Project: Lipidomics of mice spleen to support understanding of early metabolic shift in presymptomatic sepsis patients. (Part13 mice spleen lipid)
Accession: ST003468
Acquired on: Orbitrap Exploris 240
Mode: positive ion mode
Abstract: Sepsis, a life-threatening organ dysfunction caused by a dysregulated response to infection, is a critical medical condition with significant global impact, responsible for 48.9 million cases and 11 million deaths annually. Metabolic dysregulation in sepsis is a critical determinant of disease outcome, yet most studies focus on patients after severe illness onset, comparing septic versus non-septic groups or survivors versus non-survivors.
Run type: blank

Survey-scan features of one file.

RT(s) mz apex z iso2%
52 790.588 4.9e4 - -
53 485.388 5.5e4 - -
54 255.944 1.4e5 - -
54 277.216 8.3e4 - -
54 221.117 5.3e4 - -
55 478.322 1.1e5 - -
56 381.254 1.3e5 1 -
56 542.427 5.8e4 - -
57 447.099 1.0e5 - -
57 297.242 9.1e4 - -
57 358.201 6.5e4 - -
57 313.144 6.3e4 - -
57 279.232 4.9e4 - -
58 335.125 6.1e4 - -
58 429.089 8.8e4 - -
58 347.212 6.0e4 - -
59 510.168 8.9e4 1 -
60 301.249 1.6e5 - -
60 344.875 5.8e4 - -
60 434.311 5.2e4 - -
60 302.269 8.1e4 - -
61 279.159 5.5e4 - -
62 253.180 1.0e5 - -
62 301.140 8.6e4 1 -
62 271.227 6.7e4 - -
64 444.332 5.3e4 - -
64 299.078 2.3e5 1 -
64 224.062 1.6e5 - -
64 300.061 1.5e5 - -
64 301.058 8.6e4 - -
64 227.022 6.9e4 - -
64 248.059 4.8e4 - -
65 225.043 2.0e5 - -
65 225.060 1.2e5 - -
65 282.051 5.8e4 - -
65 325.228 5.4e4 - -
67 316.321 1.1e5 - -
69 300.290 1.1e5 - -
70 482.324 1.1e5 1 -
71 286.274 5.0e4 - -
